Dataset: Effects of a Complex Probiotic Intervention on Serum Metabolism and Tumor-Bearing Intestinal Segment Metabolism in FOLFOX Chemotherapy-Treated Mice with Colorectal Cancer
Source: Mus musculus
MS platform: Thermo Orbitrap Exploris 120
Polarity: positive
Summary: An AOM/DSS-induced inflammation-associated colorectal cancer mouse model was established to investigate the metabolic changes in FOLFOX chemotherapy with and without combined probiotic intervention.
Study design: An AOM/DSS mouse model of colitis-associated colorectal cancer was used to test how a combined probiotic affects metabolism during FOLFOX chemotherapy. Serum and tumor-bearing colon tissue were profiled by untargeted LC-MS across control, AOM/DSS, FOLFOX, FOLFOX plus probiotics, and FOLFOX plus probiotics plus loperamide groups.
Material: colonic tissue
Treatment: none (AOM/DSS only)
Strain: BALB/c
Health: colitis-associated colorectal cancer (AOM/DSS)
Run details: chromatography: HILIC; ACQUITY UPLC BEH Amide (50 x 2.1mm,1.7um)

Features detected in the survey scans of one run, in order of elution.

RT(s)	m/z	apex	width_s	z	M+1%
105	532.316	1.0e6	3	1	29
105	166.051	7.9e5	23	-	-
105	564.412	4.8e5	3	-	-
105	697.523	3.7e5	3	-	-
105	75.061	2.4e5	3	-	-
105	185.059	2.1e5	21	-	-
105	144.032	1.8e5	18	-	-
105	166.086	1.3e5	31	-	-
105	225.207	1.2e5	13	-	-
105	337.142	1.1e5	20	-	-
106	514.327	1.4e6	3	-	-
106	924.559	7.2e5	3	-	-
106	526.328	5.7e5	3	-	-
106	673.528	3.8e5	3	-	-
106	206.077	3.4e5	14	-	-
106	279.079	3.3e5	3	-	-
106	376.221	1.7e5	5	-	-
106	175.119	1.5e5	10	-	-
106	184.062	1.4e5	18	-	-
106	101.107	1.3e5	13	-	-
107	985.699	1.7e6	3	-	-
107	560.309	1.1e6	3	-	-
107	510.295	8.4e5	4	-	-
107	512.309	7.1e5	3	-	-
107	199.999	6.6e5	30	-	-
107	342.264	5.4e5	4	-	-
107	542.300	4.8e5	3	-	-
107	120.086	3.1e5	3	-	-
107	160.045	1.9e5	19	-	-
107	538.397	2.0e6	3	1	32
107	969.665	1.4e6	3	-	-
107	1023.677	1.2e6	3	1	63
107	983.683	1.2e6	3	-	-
107	957.664	9.6e5	3	-	-
107	594.450	7.8e5	3	-	-
107	562.335	7.7e5	2	-	-
107	1009.656	7.1e5	3	-	-
107	829.677	5.0e5	5	1	47
107	104.992	4.6e5	31	-	-
107	886.615	3.8e5	3	1	74
107	482.403	3.0e5	15	-	-
107	787.666	1.9e5	5	-	-
108	542.323	1.5e6	3	1	27
108	481.311	1.5e6	5	-	-
108	604.432	1.5e6	3	1	26
108	592.433	1.4e6	3	1	34
108	558.322	9.1e5	4	1	36
108	1005.631	8.0e5	2	1	52
108	951.617	6.6e5	4	-	-
108	548.275	6.1e5	3	1	53
108	831.692	4.8e5	3	1	73
108	602.416	4.7e5	3	-	-
108	564.247	4.3e5	3	-	-
108	885.546	3.5e5	3	-	-
108	285.083	2.0e5	13	-	-
109	600.401	1.9e6	3	1	44
109	983.640	1.6e6	2	1	50
109	627.533	1.4e6	3	1	47
109	985.652	1.1e6	2	-	-
109	887.563	1.1e6	3	1	58
109	989.598	1.0e6	3	-	-
109	301.284	1.0e6	3	-	-
109	909.545	8.8e5	3	-	-
109	558.294	8.0e5	3	-	-
109	925.517	6.8e5	3	1	47
109	546.306	6.7e5	3	-	-
109	228.097	6.7e5	4	-	-
109	510.390	5.9e5	3	-	-
109	598.387	4.6e5	3	-	-
109	625.518	4.4e5	3	-	-
109	100.511	3.6e5	3	-	-
109	884.538	1.5e5	4	-	-
109	114.091	1.5e5	5	-	-
109	975.676	1.4e6	3	1	59
109	566.418	1.1e6	3	-	-
109	915.617	1.1e6	3	1	47
109	474.295	6.3e5	4	-	-
109	981.625	6.0e5	5	1	60
109	476.312	4.8e5	4	-	-
109	315.108	4.2e5	7	-	-
109	184.077	3.1e5	3	-	-
109	498.287	3.0e5	3	-	-
110	594.483	1.8e6	3	1	38
110	917.637	1.7e6	3	1	42
110	876.552	1.6e6	5	1	67
110	534.295	1.4e6	3	-	-
110	484.279	1.4e6	3	-	-
110	957.627	1.3e6	2	-	-
110	504.308	1.2e6	5	-	-
110	500.254	9.0e5	3	1	26
110	923.584	7.2e5	2	-	-
110	939.579	5.5e5	2	-	-
110	516.298	5.4e5	4	-	-
110	401.275	3.3e5	3	-	-
110	747.601	2.5e5	4	-	-
110	155.009	1.6e5	3	-	-
111	574.385	1.4e6	3	1	38
111	897.569	1.2e6	3	-	-
111	889.604	1.1e6	5	-	-
111	520.288	9.6e5	4	-	-
111	953.589	8.1e5	3	1	50
111	734.568	7.8e5	15	1	47
111	859.530	5.3e5	5	1	71
111	599.502	5.0e5	3	-	-
111	511.386	4.9e5	3	-	-
111	420.288	4.8e5	3	-	-
111	811.603	3.4e5	13	-	-
111	285.097	2.6e5	7	-	-
111	100.039	1.9e5	33	-	-
111	302.088	1.5e5	3	-	-
111	498.235	5.9e5	3	-	-
111	328.248	2.6e5	6	-	-
112	880.588	1.3e6	3	1	38
112	717.553	1.2e6	3	1	42
112	492.367	6.8e5	3	-	-
112	588.437	6.7e5	3	-	-
112	472.399	6.0e5	3	-	-
112	586.419	5.6e5	3	-	-
112	582.295	4.9e5	3	-	-
112	130.159	4.2e5	62	-	-
112	101.107	2.6e5	3	-	-
112	222.055	2.1e5	13	-	-
112	570.456	2.0e5	4	-	-
112	878.571	1.9e6	3	1	48
112	464.335	1.8e6	3	1	31
112	840.573	1.8e6	4	1	41
112	552.437	1.6e6	3	-	-
112	525.331	1.5e6	3	-	-
112	602.348	1.2e6	3	1	41
112	987.674	1.1e6	4	1	58
112	576.437	1.1e6	3	-	-
112	983.641	1.0e6	2	-	-
112	947.645	9.8e5	3	-	-
112	606.362	9.4e5	3	-	-
112	295.165	7.0e5	7	-	-
112	834.525	6.6e5	5	-	-
112	131.094	6.6e5	3	-	-
112	200.996	4.9e5	33	-	-
112	808.510	4.1e5	3	-	-
112	500.308	3.8e5	7	-	-
112	810.525	3.7e5	4	-	-
112	182.032	3.5e5	27	-	-
112	602.392	3.3e5	3	-	-
112	490.352	3.3e5	3	-	-
112	850.496	3.3e5	3	-	-
112	139.988	2.0e5	5	-	-
113	454.293	1.1e6	3	-	-
113	550.422	9.1e5	2	-	-
113	386.289	8.6e5	3	-	-
113	466.352	8.0e5	3	1	37
113	835.531	5.7e5	3	-	-
113	858.522	5.6e5	4	-	-
113	874.495	3.4e5	3	-	-
113	584.473	2.5e5	16	-	-
113	199.039	1.8e5	13	-	-
114	790.558	1.9e6	5	1	48
114	468.368	1.5e6	3	1	36
114	560.407	1.3e6	3	-	-
114	788.542	1.2e6	4	1	47
114	532.336	1.2e6	3	-	-
114	558.391	1.0e6	3	-	-
114	548.312	9.5e5	2	-	-
114	335.221	2.7e5	5	-	-
114	1019.701	2.0e6	3	1	45
114	353.232	1.8e6	4	1	27
114	237.123	1.6e6	3	-	-
114	542.321	1.1e6	3	-	-
114	732.394	8.1e5	4	-	-
114	888.555	5.5e5	3	-	-
114	392.105	4.1e5	4	-	-
114	119.035	3.0e5	5	-	-
115	327.140	1.9e6	4	-	-
115	786.402	1.7e6	3	-	-
115	764.419	1.5e6	2	-	-
115	342.176	1.2e6	3	-	-
115	124.086	8.1e5	3	-	-
115	574.316	7.1e5	3	-	-
115	302.207	4.9e5	3	-	-
115	505.203	4.8e5	3	-	-
115	165.102	3.9e5	10	-	-
115	351.078	3.1e5	12	-	-
116	312.216	4.7e5	3	-	-
116	139.123	1.8e5	25	-	-
116	989.693	1.8e6	2	-	-
116	83.060	1.7e6	3	-	-
116	504.306	1.5e6	4	-	-
116	748.388	1.4e6	3	-	-
116	520.279	1.1e6	3	-	-
116	566.427	1.1e6	3	-	-
116	127.097	6.7e5	9	-	-
116	590.366	4.3e5	3	-	-
117	267.133	1.4e6	3	-	-
117	188.128	1.1e6	4	-	-
117	518.358	4.6e5	2	-	-
117	138.054	2.3e5	4	-	-
117	367.056	1.8e5	12	-	-
118	275.142	1.5e6	4	-	-
118	170.117	1.1e6	4	-	-
118	691.463	1.1e6	3	-	-
118	512.370	1.0e6	3	-	-
118	332.096	1.0e6	8	-	-
118	485.234	8.7e5	3	-	-
118	772.422	8.4e5	3	-	-
118	516.340	7.5e5	3	-	-
118	285.083	4.6e5	3	-	-
118	377.145	4.1e5	3	-	-
118	135.003	1.6e5	5	-	-
118	123.055	1.6e5	34	-	-
118	492.344	2.0e6	3	1	43
118	722.373	1.8e6	3	-	-
118	736.423	1.6e6	2	-	-
118	476.274	1.4e6	3	-	-
118	540.412	1.4e6	3	-	-
118	560.336	1.3e6	3	1	40
118	492.250	8.4e5	3	-	-
118	120.591	5.3e5	3	-	-
118	564.352	4.9e5	3	-	-
118	490.290	3.9e5	3	-	-
118	411.057	3.5e5	11	-	-
118	628.382	3.0e5	3	-	-
118	570.458	2.1e5	5	-	-
118	199.180	1.5e5	12	-	-
118	278.222	1.1e5	5	-	-
119	518.300	1.7e6	3	-	-
119	756.391	8.8e5	3	-	-
119	349.096	5.1e5	3	-	-
119	546.353	3.0e5	3	-	-
119	226.084	1.6e5	3	-	-
120	288.216	1.4e6	3	-	-
120	538.386	7.4e5	3	-	-
120	452.277	5.3e5	3	-	-
120	107.049	4.7e5	13	-	-
120	358.258	3.4e5	3	-	-
120	510.293	3.1e5	3	-	-
120	329.025	1.9e5	12	-	-
120	110.071	1.7e5	34	-	-
120	184.144	1.2e5	18	-	-
120	452.313	1.6e6	3	-	-
120	128.143	8.4e5	23	1	9
120	486.295	7.3e5	3	1	26
120	382.147	5.4e5	11	-	-
120	474.297	4.4e5	3	-	-
120	404.142	4.2e5	12	-	-
120	502.269	4.1e5	3	-	-
120	357.188	3.0e5	11	-	-
120	395.079	2.4e5	12	-	-
120	196.080	2.2e5	3	-	-
120	390.161	2.1e5	10	-	-
120	289.150	2.0e5	3	-	-
120	479.228	2.0e5	5	-	-
120	169.076	1.8e5	15	-	-
120	357.117	1.7e5	3	-	-
120	431.130	1.3e5	3	-	-
120	212.092	1.3e5	10	-	-
120	165.138	1.2e5	35	-	-
121	708.394	1.7e6	3	1	38
121	476.311	1.5e6	3	1	27
121	492.285	9.3e5	3	-	-
121	554.418	6.7e5	3	-	-
121	97.076	6.2e5	35	-	-
121	500.251	5.8e5	2	-	-
121	422.303	5.5e5	3	-	-
121	484.277	4.3e5	3	-	-
121	552.402	2.9e5	3	-	-
121	315.109	2.5e5	27	-	-
121	285.098	1.8e5	10	-	-
121	395.178	1.7e5	6	-	-
121	660.101	1.5e5	7	-	-
121	84.064	1.2e5	30	-	-
121	115.123	1.2e5	32	-	-
122	381.126	2.1e5	7	-	-
122	210.076	1.5e5	12	-	-
122	100.039	1.1e5	27	-	-
122	426.298	1.3e6	3	-	-
122	332.218	7.6e5	5	1	17
122	510.355	4.3e5	5	-	-
122	286.201	3.5e5	5	-	-
122	267.072	3.4e5	17	-	-
122	407.995	2.1e5	5	-	-
122	313.052	1.9e5	12	-	-
122	291.091	1.5e5	6	-	-
122	672.408	1.5e5	8	2	77
122	81.045	1.3e5	34	-	-
123	198.062	9.6e5	3	-	-
123	392.021	7.1e5	6	1	13
123	526.387	6.9e5	3	-	-
123	376.047	4.9e5	7	1	12
123	172.083	2.5e5	5	-	-
123	125.071	2.0e5	36	-	-
123	302.207	1.4e5	3	-	-
123	291.087	1.3e5	8	-	-
123	186.112	1.1e5	3	-	-
123	354.200	1.1e5	3	-	-
124	412.282	9.2e5	3	-	-
124	512.371	7.7e5	3	-	-
124	385.343	2.3e5	3	-	-
124	374.290	2.0e5	3	-	-
124	541.338	1.3e5	3	-	-
124	476.999	1.3e5	5	-	-
125	111.055	1.5e6	31	-	-
125	540.366	7.7e5	3	-	-
125	383.327	6.6e5	3	-	-
125	162.066	2.3e5	21	-	-
125	382.258	1.6e5	3	-	-
125	414.003	1.5e5	6	-	-
125	274.201	1.6e6	3	1	14
125	344.243	1.2e6	3	-	-
125	113.046	4.3e5	29	-	-
125	137.107	1.2e5	33	-	-
125	135.091	1.1e5	13	-	-
126	288.191	2.0e6	3	1	14
126	160.133	8.1e5	3	-	-
126	310.174	3.2e5	3	-	-
126	326.147	2.5e5	3	-	-
126	273.048	1.9e5	3	-	-
126	257.074	1.4e5	3	-	-
126	152.118	1.1e5	17	-	-
127	358.259	1.7e6	3	1	20
127	127.098	1.6e6	3	-	-
127	281.149	1.0e6	3	1	14
127	677.376	7.2e5	3	1	40
127	699.358	6.8e5	3	1	43
127	349.096	6.7e5	3	-	-
127	512.334	6.3e5	2	-	-
127	715.331	3.4e5	3	-	-
127	100.112	1.6e5	31	-	-
127	370.258	1.3e5	3	-	-
127	345.177	1.3e5	5	-	-
127	507.263	1.1e5	3	-	-
127	393.225	1.4e6	3	1	19
127	839.564	1.1e6	3	-	-
127	454.352	9.8e5	3	1	30
127	355.263	8.7e5	3	1	29
127	373.274	8.6e5	3	1	26
127	532.229	6.5e5	4	1	30
127	409.199	6.4e5	3	-	-
127	335.221	5.5e5	3	-	-
127	516.255	5.5e5	3	1	25
127	342.238	4.8e5	4	-	-
127	128.082	3.7e5	32	-	-
127	317.211	3.4e5	3	-	-
127	341.243	3.1e5	3	-	-
127	381.311	2.9e5	2	-	-
127	472.291	2.7e5	3	-	-
127	126.102	2.7e5	32	-	-
127	113.071	2.4e5	32	-	-
127	293.059	2.4e5	4	-	-
127	548.202	1.8e5	4	-	-
127	146.092	1.8e5	13	-	-
127	298.114	1.6e5	3	-	-
127	416.301	1.6e5	5	-	-
127	617.206	1.5e5	4	-	-
127	200.128	1.4e5	16	-	-
127	329.182	1.2e5	9	-	-
127	716.435	1.1e5	9	2	61
127	391.284	1.1e5	3	-	-
127	633.179	1.1e5	4	-	-
127	491.285	1.1e5	3	-	-
127	694.422	1.1e5	9	-	-
128	152.057	4.3e5	4	-	-
128	88.050	3.8e5	30	-	-
128	268.104	2.0e5	19	-	-
128	230.138	1.5e5	12	-	-
129	379.295	7.0e5	3	-	-
129	70.029	4.1e5	26	-	-
129	87.055	2.8e5	31	-	-
129	101.107	2.0e5	22	-	-
129	97.039	1.9e5	20	-	-
129	129.066	1.9e5	30	-	-
129	306.148	1.7e5	3	-	-
129	131.081	1.6e5	26	-	-
129	356.243	1.1e5	5	-	-
129	123.941	5.0e5	27	-	-
129	120.055	3.0e5	31	-	-
129	272.185	2.1e5	4	-	-
129	456.332	1.3e5	4	-	-
129	340.136	1.1e5	4	-	-
130	108.055	7.2e5	22	-	-
130	107.967	6.3e5	28	-	-
130	139.915	3.9e5	26	-	-
130	316.212	2.9e5	2	-	-
130	148.039	2.4e5	30	-	-
130	208.918	1.9e5	21	-	-
130	291.097	1.6e5	3	-	-
130	193.144	1.6e5	34	-	-
130	460.363	1.4e5	3	-	-
130	224.892	1.3e5	20	-	-
130	167.081	1.2e5	32	-	-
131	163.050	7.8e5	32	-	-
131	330.227	2.8e5	4	-	-
131	87.092	2.3e5	15	-	-
131	202.097	1.2e5	3	-	-
131	458.348	1.2e5	4	-	-
132	237.123	9.2e5	3	-	-
132	524.371	8.5e5	3	1	29
132	150.077	5.2e5	4	-	-
132	190.144	2.1e5	5	-	-
132	259.140	1.3e5	9	-	-
132	180.102	1.2e5	38	-	-
132	135.066	1.2e5	9	-	-
